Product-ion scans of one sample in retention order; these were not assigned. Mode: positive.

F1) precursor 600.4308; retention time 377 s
Large: 115.1103 117.0900 173.1522 185.1342 214.1542 231.1989 499.3615 597.4564 598.4703
Medium: 81.0261 175.1312 395.3748 413.3816 597.4916

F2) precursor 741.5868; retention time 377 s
Large: 741.5864
Medium: 739.5660
Small: 99.1145 273.1895 299.0617 311.2938 380.2424 397.3463 425.2128 438.2806 679.4709 737.5216 738.4998 738.5402

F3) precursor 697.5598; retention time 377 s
Large: 697.5586
Medium: 695.5385
Small: 153.0906 167.0720 167.1031 183.2158 339.1805 399.3119 423.3511 621.3282 653.0145 677.5039 694.4771 694.4897

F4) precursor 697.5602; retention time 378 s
Large: 697.5577
Medium: 695.5413
Small: 233.1644 234.1751 235.1341 270.2489 281.2466 311.2475 317.1725 400.3200 409.3477 419.2493 694.5255 695.6193

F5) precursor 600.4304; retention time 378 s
Large: 395.3674 413.3803
Medium: 101.0917 115.1093 117.0888 159.1148 173.1551 185.1363 194.9964 396.3690 409.3442 414.3846 581.4565 597.4729

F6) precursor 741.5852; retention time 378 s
Large: 741.5851
Medium: 739.5656
Small: 101.0550 117.0862 137.1025 137.1313 281.0543 311.2964 359.0342 411.3870 738.5585 739.4008 739.4777 739.6308

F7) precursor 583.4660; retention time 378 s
Large: 395.3663
Medium: 396.3682 411.3607 413.3738 558.0184 581.4507
Small: 91.0513 161.1323 171.1011 189.1131 241.2151 397.3448 423.3593 580.4121

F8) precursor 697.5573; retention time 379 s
Large: 697.5583
Medium: 695.5448
Small: 111.0765 117.0883 123.1109 217.1227 243.1155 266.2010 269.2489 311.1935 311.2896 312.3094 694.4743 694.5364

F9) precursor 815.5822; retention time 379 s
Large: 647.4319 815.5826
Medium: 605.4172 648.4398 813.5444 813.6082
Small: 199.1667 606.4304 649.4393 652.5945 783.5316 811.5809 811.6266 812.6361

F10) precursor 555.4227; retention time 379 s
Large: 455.3319 552.6370 553.4474 555.4211
Medium: 89.0547 279.2289 413.3258 456.3371 551.6323
Small: 297.2005 438.3369 523.3948 552.4403 553.3656

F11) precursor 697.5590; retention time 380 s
Large: 697.5589
Medium: 695.5359
Small: 95.0818 236.1640 269.2499 270.2583 311.2961 399.3104 400.3397 411.3687 603.4477 694.4620 694.5132 695.3790

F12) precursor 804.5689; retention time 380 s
Large: 117.0893 157.1029 175.1319 186.1226 215.1465 244.1670 273.1866 302.2079 389.2555 505.3363 801.5474
Medium: 360.2519 802.5594 804.5800

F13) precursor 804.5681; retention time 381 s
Large: 117.0880 175.1342 186.1232 215.1444 244.1648 273.1872 447.2947 563.3710 621.4179
Medium: 157.1017 302.2061 389.2560 505.3316 801.5611

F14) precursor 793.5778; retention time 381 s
Large: 108.0812 115.0731 117.0882 137.1040 175.1318 204.1530 233.1750
Medium: 87.0393 99.0768 101.0935 166.1280 291.2199 367.2710 791.5443

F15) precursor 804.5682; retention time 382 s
Large: 117.0890 186.1250 215.1456 244.1647 273.1869 389.2583 447.2976 505.3365 621.4189 801.5723
Medium: 175.1316 233.1740 302.2078 563.3765

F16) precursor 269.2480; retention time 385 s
Large: 269.2495
Medium: 85.0987
Small: 95.0819 111.1185 123.1140 139.0692 149.1298 174.9883 186.2229 192.0679 249.1472 251.1606 252.2018

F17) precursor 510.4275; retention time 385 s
Large: 510.4309
Medium: 269.2480
Small: 91.0504 115.0716 126.0843 207.1406 236.1641 264.2722 270.2487 287.1609 490.4640 492.4160 507.4087 508.4325

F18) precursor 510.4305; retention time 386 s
Large: 510.4279
Small: 91.0488 115.0714 149.1279 182.1199 210.1430 269.2476 270.2481 287.1646 452.4562 492.4232 493.4166 507.4031 508.4724

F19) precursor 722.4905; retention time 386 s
Large: 663.4547 664.4572
Medium: 495.2661 551.3286 607.3909 608.3915
Small: 117.0885 175.1313 383.1420 439.2019 496.2703 552.3323 665.4601 685.4330

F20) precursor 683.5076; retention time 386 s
Large: 515.3566 683.5066
Medium: 199.1686 473.3409 516.3624 681.5209
Small: 200.1745 425.3789 474.3541 651.4820 663.4617 664.4769 680.4834 681.4680

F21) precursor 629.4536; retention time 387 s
Large: 627.4800
Medium: 115.1092 173.1522 214.1565
Small: 81.0268 89.0504 117.0861 185.1325 205.1934 231.1886 243.1752 289.2402 345.2158 626.5078

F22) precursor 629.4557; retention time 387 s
Large: 627.4805
Small: 81.0261 115.1089 117.0882 173.1529 185.1334 214.1505 231.1949 289.2383 429.2804 626.4989

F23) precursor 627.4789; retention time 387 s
Large: 627.4805
Medium: 624.0361
Small: 115.1079 117.0887 173.1513 175.1312 185.1332 214.1532 231.1900 243.1741 345.2012 625.0412 625.4248 625.5305

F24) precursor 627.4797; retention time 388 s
Large: 627.4812
Medium: 624.0328
Small: 115.1083 173.1509 185.1333 214.1558 231.1988 233.1756 243.1743 624.5049 625.0405 625.4351 625.4756 625.5120

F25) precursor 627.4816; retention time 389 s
Large: 627.4816
Medium: 624.0297
Small: 115.1108 117.0892 173.1540 214.1538 231.1967 260.2376 272.1962 369.2651 624.4139 624.5098 625.0347 625.4925

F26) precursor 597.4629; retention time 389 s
Large: 597.4698
Medium: 411.3618
Small: 101.0603 151.1087 255.2337 383.3342 409.3430 412.3618 413.3803 427.3052 433.3051 594.4789 595.4638 595.5280

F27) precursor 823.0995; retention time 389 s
Large: 108.0815 117.0877 175.1314 233.1754
Medium: 101.0922 115.0735 157.1193 166.1301 195.1458 262.2056 291.2202 349.2584 367.2747 820.5948

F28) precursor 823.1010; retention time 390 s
Large: 117.0874 175.1314 233.1758
Medium: 99.0765 101.0934 108.0823 115.0698 137.1066 166.1261 204.1544 227.1989 262.1963 291.2176 483.3638

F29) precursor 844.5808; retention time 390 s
Large: 844.5799
Small: 117.0880 233.1738 365.1367 499.3380 563.3807 622.4379 840.6165 841.0867 841.5838 841.6497 842.0982 842.5526 842.6019

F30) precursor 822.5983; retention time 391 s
Large: 117.0889 175.1316 233.1747
Medium: 99.0771 101.0928 108.0825 115.0720 137.1047 157.1208 166.1268 195.1488 204.1532 262.1970 291.2162

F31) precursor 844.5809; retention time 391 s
Large: 844.5773
Small: 175.1327 186.1196 273.1885 499.3387 505.3442 679.4608 795.5499 841.5804 841.6320 842.0889 842.5427 842.6093 843.0347

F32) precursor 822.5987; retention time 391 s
Large: 117.0872 175.1319 233.1746
Medium: 99.0756 108.0816 115.0724 137.1046 166.1272 204.1547 262.1962 291.2184 349.2573 425.3112
Small: 101.0897

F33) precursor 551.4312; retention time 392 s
Large: 269.2482
Medium: 91.0504 117.0880
Small: 92.0543 108.0825 115.0725 119.0793 131.0842 175.1315 233.1733 270.2504 549.4229 549.4567 551.4368

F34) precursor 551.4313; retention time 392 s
Large: 91.0499 269.2481
Medium: 115.0722 117.0888 270.2519
Small: 92.0523 119.0816 131.0842 137.1060 175.1320 233.1716 549.4142

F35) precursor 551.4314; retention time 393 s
Large: 91.0501 269.2478
Medium: 115.0720 270.2501
Small: 92.0529 101.0935 108.0820 117.0880 119.0824 131.0842 175.1308 207.1384 233.1762 271.2530

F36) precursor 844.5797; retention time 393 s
Large: 844.5780
Small: 115.0731 175.1295 186.1237 273.1856 302.2095 331.2266 563.3742 679.4646 795.5476 833.5829 841.6064 842.1072 842.6094

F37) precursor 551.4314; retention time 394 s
Large: 91.0501 269.2474
Medium: 115.0722 117.0874 270.2515
Small: 87.0394 108.0826 131.0814 175.1312 207.1361 233.1751 341.2649 383.2761 551.4328

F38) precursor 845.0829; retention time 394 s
Large: 845.0820
Small: 175.1323 273.1864 302.2087 307.2642 389.2551 447.2936 563.3738 737.5043 841.6226 842.0986 842.6017 843.1018 843.5738

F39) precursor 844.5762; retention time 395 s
Large: 844.5798
Small: 157.1010 175.1296 215.1525 389.2640 505.3286 563.3735 621.4193 737.5041 795.5344 841.5895 841.6399 842.1054 842.6052

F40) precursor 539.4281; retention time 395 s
Large: 539.4299
Small: 165.0496 167.1108 170.1212 237.1841 248.1972 258.2625 274.2754 279.2386 282.2775 402.3595 520.4637 537.4672 537.5341

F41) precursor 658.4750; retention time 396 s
Large: 115.1069 173.1535 655.5155
Medium: 81.0257 117.0872 185.1340 214.1504 231.1956 233.1756 243.1731 283.2659 411.3627 412.3624 655.4506

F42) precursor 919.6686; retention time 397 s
Large: 919.6678
Small: 87.0764 177.1124 227.2001 233.1780 495.4048 575.4766 601.4483 915.6168 915.7172 916.6005 916.6984 917.5893 917.6434

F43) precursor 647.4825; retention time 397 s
Large: 117.0866
Medium: 101.0923 115.1073 173.1508 174.1447 175.1280 233.1786 631.4822 644.4926 645.4767
Small: 115.0725 118.0861 337.1034 627.5123

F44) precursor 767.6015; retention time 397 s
Large: 767.6011
Small: 157.1201 175.1321 210.9901 219.2065 227.2014 228.1943 307.2650 308.2692 412.3765 463.3081 764.0181 764.5203 765.5828

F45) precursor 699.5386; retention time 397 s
Large: 699.5366
Small: 143.1043 177.1134 234.1792 255.2381 311.2938 349.2423 395.3714 661.5018 679.4954 681.5014 695.5677 696.5464 697.5616

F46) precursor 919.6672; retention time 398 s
Large: 919.6664
Small: 186.1549 193.1025 227.1995 228.2026 229.2263 263.1689 915.7114 916.6241 916.7244 917.0010 917.6400 917.7183 918.1521

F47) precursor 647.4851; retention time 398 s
Large: 117.0893 175.1344
Medium: 115.0729 115.1079 173.1515 233.1752 337.1053 645.4645
Small: 227.1978 269.2484 338.1072 411.3665 413.3708 644.4805

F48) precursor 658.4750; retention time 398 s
Large: 655.5126
Medium: 81.0271 173.1532 175.1322 185.1324 214.1560 401.2328 656.5215
Small: 115.1084 174.1564 233.1708 323.2552 495.2738 658.4703

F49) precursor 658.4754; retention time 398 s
Large: 655.5125
Medium: 115.1104 173.1531 656.5123
Small: 81.0262 117.0896 175.1297 185.1346 214.1548 231.1955 243.1749 307.2485 401.2254 655.4215

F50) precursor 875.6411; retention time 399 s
Large: 875.6412
Small: 117.0884 175.1341 227.1993 228.2002 871.6141 871.6842 872.5883 872.6964 873.0948 873.4701 873.6013 873.6728 874.1042

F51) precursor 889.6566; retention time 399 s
Large: 889.6584
Small: 115.0750 175.1285 227.2018 228.2112 291.2113 302.2098 670.4456 885.6114 885.6725 885.7061 886.6522 886.6970 887.6563

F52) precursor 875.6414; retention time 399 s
Large: 875.6420
Small: 186.1246 217.1049 227.2008 228.2009 233.1759 307.2626 871.6852 872.5913 872.6857 873.0977 873.5972 873.6805 874.1010

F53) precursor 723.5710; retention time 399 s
Large: 723.5737
Medium: 721.5613
Small: 175.1320 227.2049 262.2553 299.0687 307.2622 495.2646 546.5346 607.3890 663.4504 664.4564 708.5706 719.9948

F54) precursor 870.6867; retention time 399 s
Large: 227.2010 870.6835
Medium: 228.2033
Small: 85.0975 117.0883 201.1277 215.1437 271.2277 271.2636 301.2773 315.2896 866.5599 867.5894 867.6539

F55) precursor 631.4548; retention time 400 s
Large: 631.4547
Small: 115.0725 187.0761 199.1660 227.2002 281.2513 317.1784 345.2027 403.2451 404.2537 628.4995 629.4683 629.5233

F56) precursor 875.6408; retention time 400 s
Large: 875.6421
Medium: 873.5992 874.1025
Small: 99.0766 117.0888 133.0817 175.1301 227.1986 228.2028 871.5754 871.6871 872.1506 872.5995 873.0963

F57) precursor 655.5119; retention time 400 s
Large: 655.5116
Small: 173.1488 227.1246 283.2687 307.2727 323.2530 337.1118 338.1007 339.2924 485.3525 638.5372 652.5096 653.4783 653.5324

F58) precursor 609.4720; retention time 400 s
Large: 91.0493 269.2474
Medium: 117.0883 270.2512
Small: 92.0508 101.0922 115.0736 119.0834 131.0827 175.1364 207.1377 423.3590 607.4800 609.4685

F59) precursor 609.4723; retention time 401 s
Large: 91.0499 269.2478
Medium: 115.0732 117.0881 270.2505
Small: 92.0536 119.0839 131.0827 159.1366 175.1311 207.1354 265.1786 423.3673 609.4803

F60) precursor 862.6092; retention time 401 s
Large: 117.0880 175.1313 186.1221 215.1440 244.1642 447.2977 505.3342 621.4189 622.4214 858.5746 859.0824 859.5862
Medium: 273.1868 389.2517

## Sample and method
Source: Homo sapiens
Instrument: maXis
This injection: clinical group: healthy; material: skin
Dataset: DrugMetabolism
Keywords: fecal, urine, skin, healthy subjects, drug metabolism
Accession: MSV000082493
